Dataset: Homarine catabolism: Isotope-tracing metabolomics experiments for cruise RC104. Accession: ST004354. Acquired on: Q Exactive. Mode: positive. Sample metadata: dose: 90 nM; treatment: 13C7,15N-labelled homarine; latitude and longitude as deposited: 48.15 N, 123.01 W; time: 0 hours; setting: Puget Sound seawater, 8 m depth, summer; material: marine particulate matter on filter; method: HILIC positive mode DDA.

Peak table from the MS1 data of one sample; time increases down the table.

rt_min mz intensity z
20.61 663.8608 9.9e3 -
20.66 175.9899 9.4e3 -
20.66 289.9581 9.0e3 -
20.66 109.1015 8.5e3 -
20.66 244.1906 7.1e3 -
20.66 179.0637 6.8e3 -
20.68 268.9769 7.3e3 -
20.68 163.0752 7.2e3 -
20.71 196.9752 9.3e3 -
20.71 252.1440 6.6e3 -
20.73 303.9588 1.3e4 -
20.73 127.0867 1.0e4 -
20.75 273.2534 1.3e4 -
20.75 224.9872 9.1e3 -
20.78 222.9524 1.1e4 -
20.78 244.0235 9.7e3 -
20.78 524.8962 8.0e3 -
20.78 145.0188 7.5e3 -
20.80 220.9194 1.5e4 -
20.80 416.9777 1.1e4 -
20.80 181.1626 8.2e3 -
20.80 312.0160 7.5e3 -
20.83 165.0508 9.4e3 -
20.83 111.5410 9.2e3 -
20.85 123.0655 9.4e3 -
20.85 191.9570 9.2e3 -
20.85 158.1651 7.8e3 -
20.85 238.9506 7.6e3 -
20.85 86.0799 7.4e3 -
20.85 98.9846 6.9e3 -
20.88 198.0092 3.0e4 -
20.88 142.0480 1.8e4 -
20.88 222.1123 9.7e3 -
20.88 132.1020 6.9e3 -
20.90 201.0012 1.2e4 -
20.90 245.0197 7.9e3 -
20.92 234.1851 1.0e4 -
20.92 418.9515 1.0e4 -
20.92 329.9639 1.0e4 -
20.92 172.9583 8.2e3 -
20.92 169.0470 7.3e3 -
20.92 167.1065 7.2e3 -
20.94 156.9826 2.9e4 -
20.94 104.0495 1.0e4 -
20.94 280.9986 8.9e3 -
20.94 649.8816 8.6e3 -
20.94 101.0533 7.4e3 -
20.94 180.9975 7.1e3 -
20.94 124.0968 6.9e3 -
20.97 279.0011 1.4e4 -
20.97 161.1072 9.3e3 -
20.99 142.0480 1.5e4 -
20.99 261.9459 1.1e4 -
20.99 415.9812 9.1e3 -
20.99 185.0576 7.7e3 -
21.01 327.9436 7.0e3 -
21.01 88.0879 6.7e3 -
21.04 66.0345 1.1e4 -
21.04 74.0328 7.6e3 -
21.04 170.0963 6.8e3 -
21.06 225.9840 9.7e3 -
21.09 142.0479 1.9e4 -
21.09 122.6881 1.4e4 -
21.09 330.9751 7.4e3 -
21.09 163.5245 7.3e3 -
21.09 354.9775 6.8e3 -
21.11 198.0091 3.5e4 -
21.11 102.0665 7.5e3 -
21.11 518.8921 6.9e3 -
21.13 243.2065 1.1e4 -
21.13 88.1126 9.2e3 -
21.15 216.0052 9.7e3 -
21.15 312.0161 8.0e3 -
21.18 210.0583 1.7e4 -
21.18 114.1109 1.1e4 -
21.18 353.9807 8.9e3 -
21.18 524.8962 8.7e3 -
21.18 468.9047 8.2e3 -
21.18 181.9942 7.7e3 -
21.18 244.9344 7.0e3 -
21.20 142.0036 1.1e4 -
21.20 649.8814 7.1e3 -
21.20 164.6116 6.9e3 -
21.25 234.1851 9.4e3 -
21.25 245.0197 8.0e3 -
21.25 648.8845 7.6e3 -
21.25 669.8647 6.6e3 -
21.27 142.0479 1.6e4 -
21.27 175.9899 7.4e3 -
21.27 268.9769 7.0e3 -
21.30 238.9879 3.0e4 -
21.30 255.9622 1.2e4 -
21.30 226.0530 8.5e3 -
21.30 230.0843 6.9e3 -
21.30 426.9479 6.8e3 -
21.32 81.5211 1.3e4 -
21.32 254.9987 8.3e3 -
21.32 131.1179 7.8e3 -
21.35 642.8869 8.1e3 -
21.35 123.0552 7.3e3 -
21.37 183.0807 8.1e3 -
21.37 178.0824 7.7e3 -
21.37 470.9380 7.0e3 -
21.39 186.9440 1.3e4 -
21.39 319.1140 1.2e4 -
21.39 68.0502 8.8e3 -
21.39 558.9174 7.8e3 -
21.42 132.1019 8.9e3 -
21.42 111.5410 8.7e3 -
21.42 187.1263 8.6e3 -
21.42 142.9962 8.5e3 -
21.42 109.1015 7.5e3 -
21.42 112.0872 7.4e3 -
21.42 180.9975 7.2e3 -
21.42 185.0574 7.2e3 -
21.44 178.1225 7.9e3 -
21.46 280.9986 6.8e3 -
21.46 104.0306 6.8e3 -
21.48 112.0508 1.0e4 -
21.48 354.9774 8.0e3 -
21.48 134.0963 6.9e3 -
21.51 141.0220 7.4e3 -
21.53 166.0718 4.0e4 -
21.53 200.0342 9.0e3 -
21.53 308.9901 8.7e3 -
21.56 123.3942 1.3e4 -
21.56 169.0470 8.3e3 -
21.56 199.9960 7.1e3 -
21.56 149.0596 7.0e3 -
21.60 198.0091 3.5e4 -
21.60 229.1989 1.1e4 -
21.60 150.0266 1.1e4 -
21.60 256.9755 8.8e3 -
21.60 163.0752 8.2e3 -
21.60 60.0581 7.4e3 -
21.60 87.0558 7.1e3 -
21.63 117.0661 9.1e3 -
21.63 289.9840 8.1e3 -
21.65 184.0373 9.1e3 -
21.65 110.0603 8.1e3 -
21.65 181.1626 7.0e3 -
21.65 222.1122 7.0e3 -
21.67 142.0479 1.8e4 -
21.67 137.0559 8.7e3 -
21.67 105.0742 8.2e3 -
21.67 180.9974 8.0e3 -
21.67 345.9155 7.5e3 -
21.67 237.9539 7.2e3 -
21.70 214.9019 8.4e3 -
21.70 518.8924 7.8e3 -
21.70 308.9567 7.7e3 -
21.70 359.1382 7.3e3 -
21.70 151.1310 7.1e3 -
21.72 74.5312 1.0e4 -
21.72 544.9375 7.8e3 -
21.72 649.8814 6.7e3 -
21.74 73.5324 3.2e4 -
21.74 257.1527 9.2e3 -
21.74 243.2065 6.8e3 -
21.77 123.3942 1.3e4 -
21.77 394.0065 7.1e3 -
21.79 112.0872 9.6e3 -
21.79 524.8962 7.9e3 -
21.79 192.9539 7.7e3 -
21.79 539.8723 7.3e3 -
21.82 184.0749 1.6e4 -
21.82 123.0656 9.5e3 -
21.82 196.9752 8.5e3 -
21.82 197.0168 6.8e3 -
21.84 178.9626 7.2e3 -
21.87 523.8954 1.6e4 -
21.87 309.9536 7.9e3 -
21.87 164.6117 6.7e3 -
21.89 142.0479 1.6e4 -
21.89 188.9233 8.2e3 -
21.89 123.1120 7.7e3 -
21.89 242.9956 7.3e3 -
21.89 161.0406 6.6e3 -
21.91 83.0393 1.2e4 -
21.91 319.1141 9.2e3 -
21.91 289.9580 7.5e3 -
21.91 280.9986 7.0e3 -
21.94 223.0964 2.2e4 -
21.94 137.9802 1.5e4 -
21.94 525.8926 1.0e4 -
21.96 156.9826 2.4e4 -
21.96 105.0450 1.4e4 -
21.96 232.1140 8.2e3 -
21.96 191.9570 7.6e3 -
21.96 163.0752 6.8e3 -
21.98 225.9839 1.2e4 -
21.98 257.1527 9.6e3 -
22.03 313.1430 2.1e4 -
22.03 141.0064 2.0e4 -
22.03 139.1229 1.9e4 -
22.03 274.2738 1.8e4 -
22.03 117.0661 1.3e4 -
22.03 343.2952 1.2e4 -
22.03 153.0505 1.1e4 -
22.03 230.0843 1.1e4 -
22.03 68.0502 1.0e4 -
22.03 226.1800 1.0e4 -
22.03 243.2066 9.0e3 -
22.03 420.3315 8.9e3 -
22.03 145.0971 8.3e3 -
22.03 98.9845 7.7e3 -
22.03 123.0555 7.4e3 -
22.03 178.1225 7.2e3 -
22.03 117.1024 6.6e3 -
22.06 168.0501 1.4e4 -
22.06 115.0602 1.1e4 -
22.06 125.1074 9.0e3 -
22.08 179.0637 7.9e3 -
22.08 222.1122 7.4e3 -
22.10 88.0955 2.0e4 -
22.10 307.9561 2.0e4 -
22.10 233.1225 7.1e3 -
22.13 201.0012 1.0e4 -
22.13 191.9570 8.0e3 -
22.20 238.9506 6.8e3 -
22.22 236.9531 1.4e4 -
22.22 131.0815 9.8e3 -
22.22 268.1542 7.1e3 -
22.25 340.2673 1.5e4 -
22.25 543.9410 9.0e3 -
22.25 178.0825 8.8e3 -
22.27 161.1072 1.0e4 -
22.27 158.1651 7.6e3 -
22.27 141.0220 7.2e3 -
22.31 255.9622 1.1e4 -
22.31 268.9769 8.1e3 -
22.34 194.0845 4.1e4 -
22.34 165.0639 4.0e4 -
22.34 172.1524 1.2e4 -
22.34 375.1158 8.9e3 -
22.34 112.0508 8.3e3 -
22.34 174.9933 7.7e3 -
22.34 152.1281 7.2e3 -
22.36 142.0480 2.1e4 -
22.36 186.1852 1.1e4 -
22.36 245.0199 9.1e3 -
22.36 259.0082 8.6e3 -
22.36 118.1228 7.1e3 -
22.39 167.1066 8.5e3 -
22.39 226.1589 6.6e3 -
22.41 165.0639 4.2e4 -
22.41 138.9688 1.1e4 -
22.41 308.9567 8.3e3 -
22.41 184.0373 8.2e3 -
22.41 649.8816 8.0e3 -
22.41 112.0759 7.8e3 -
22.41 361.9189 7.0e3 -
22.44 87.0558 6.8e3 -
22.46 279.1589 1.5e4 -
22.51 165.0639 4.0e4 -
22.51 74.5312 7.7e3 -
22.53 177.0545 2.1e4 -
22.53 186.0542 7.3e3 -
22.56 123.0151 9.9e3 -
22.58 145.1083 1.9e4 -
22.58 142.0037 1.1e4 -
22.58 125.0470 8.3e3 -
22.58 178.9627 8.0e3 -
22.58 164.0336 6.6e3 -
22.60 268.9769 8.2e3 -
22.60 214.9712 7.4e3 -
22.60 95.0189 7.2e3 -
22.63 226.1800 8.7e3 -
22.65 101.1077 6.9e3 -
22.67 198.0092 3.3e4 -
22.67 269.9738 1.1e4 -
22.67 153.0505 9.4e3 -
22.67 197.0168 8.2e3 -
22.67 274.9978 7.7e3 -
22.67 309.9534 6.8e3 -
22.70 434.9293 9.5e3 -
22.70 198.0009 8.3e3 -
22.70 193.1334 7.9e3 -
22.72 83.0161 4.2e4 -
22.72 86.0799 8.2e3 -
22.74 203.0065 1.0e4 -
22.77 319.1142 1.2e4 -
22.77 115.0949 1.0e4 -
22.77 158.1539 1.0e4 -
22.77 87.0558 9.1e3 -
22.77 238.0347 9.0e3 -
22.79 214.9021 1.1e4 -
22.79 163.5245 8.7e3 -
22.79 192.9540 7.9e3 -
22.79 202.0396 7.0e3 -
22.81 254.9655 9.8e3 -
22.84 168.0500 1.2e4 -
22.84 359.1383 7.9e3 -
22.84 295.9778 7.0e3 -
22.84 499.9510 6.7e3 -
22.86 142.0480 2.2e4 -
22.86 124.0968 1.1e4 -
22.86 105.0743 8.4e3 -
22.86 409.9841 8.2e3 -
22.86 232.1141 8.1e3 -
22.86 142.1226 7.4e3 -
22.86 179.0637 7.1e3 -
22.86 198.0008 6.8e3 -
22.89 203.9932 2.4e4 -
22.89 439.9939 1.3e4 -
22.89 524.8963 1.1e4 -
22.89 543.9411 1.0e4 -
22.91 161.0501 2.0e4 -
22.91 169.0470 9.2e3 -
22.91 127.0867 7.5e3 -
22.93 517.8909 1.7e4 -
22.93 179.0538 1.0e4 -
22.93 260.9972 9.4e3 -
22.93 181.9943 8.8e3 -
22.93 139.1229 8.5e3 -
22.96 648.8849 1.2e4 -
22.96 229.9498 1.1e4 -
22.96 175.0535 8.7e3 -
22.98 123.3942 1.9e4 -
22.98 201.0300 1.9e4 -
22.98 283.9538 1.2e4 -
22.98 243.0163 9.3e3 -
22.98 131.1179 8.5e3 -
22.98 153.0328 8.3e3 -
22.98 178.0140 7.7e3 -
22.98 222.1123 7.5e3 -
23.00 153.0910 7.0e3 -
23.03 167.0614 1.3e4 -
23.03 199.9960 9.2e3 -
23.03 268.9769 9.0e3 -
23.03 117.0661 8.8e3 -
23.03 197.9948 8.0e3 -
23.03 285.9884 7.6e3 -
23.03 117.1024 7.1e3 -
23.05 180.0728 1.9e4 -
23.05 142.0036 1.5e4 -
23.05 253.9521 1.1e4 -
23.05 109.1015 7.8e3 -
23.05 500.9476 7.5e3 -
23.05 208.9669 7.4e3 -
23.05 200.0049 7.1e3 -
23.08 184.0292 2.9e4 -
23.08 498.9146 1.6e4 -
23.08 123.0654 1.2e4 -
23.08 141.0064 1.1e4 -
23.08 180.9975 8.2e3 -
23.10 159.9747 1.1e4 -
23.10 233.1225 1.1e4 -
23.10 642.8869 1.1e4 -
23.10 256.9756 1.0e4 -
23.10 308.9901 1.0e4 -
23.10 226.0530 8.1e3 -
23.10 138.9687 8.0e3 -
23.12 183.0349 1.5e4 -
23.12 144.0434 9.1e3 -
23.12 66.0345 8.5e3 -
23.12 141.0220 7.1e3 -
23.15 259.0204 1.3e4 -
23.15 213.2814 1.1e4 -
23.15 238.0348 1.1e4 -
23.15 354.9774 1.0e4 -
23.15 224.0548 8.4e3 -
23.15 280.9986 8.1e3 -
23.15 495.8831 7.3e3 -
23.17 232.9836 3.0e4 -
23.17 414.9802 2.4e4 -
23.17 186.9608 1.8e4 -
23.17 416.9778 1.5e4 -
23.17 123.0654 1.4e4 -
23.17 312.0160 1.3e4 -
23.17 254.9987 1.0e4 -
23.17 228.1051 9.7e3 -
23.17 252.1439 8.2e3 -
23.17 749.8291 8.0e3 -
23.17 155.0665 7.9e3 -
23.20 233.9803 3.7e4 -
23.20 122.6882 2.2e4 -
23.20 558.9174 1.2e4 -
23.20 214.9020 1.1e4 -
23.20 649.8815 1.1e4 -
23.20 274.9978 8.9e3 -
23.20 163.5246 8.6e3 -
23.20 130.0864 8.5e3 -
23.22 352.9799 2.1e4 -
23.22 647.8833 1.7e4 -
23.22 665.8586 1.3e4 -
23.22 503.9109 1.2e4 -
23.22 438.9973 1.2e4 -
23.22 473.9011 1.1e4 -
23.22 133.0972 9.0e3 -
23.24 270.0108 2.7e4 -
23.24 496.9171 2.5e4 -
23.24 140.0149 2.2e4 -
23.24 397.9707 1.5e4 -
23.24 223.0501 1.2e4 -
23.24 330.9751 1.1e4 -
23.24 242.9955 1.1e4 -
23.24 174.9931 1.1e4 -
23.24 200.0447 1.0e4 -
23.24 153.0328 9.8e3 -
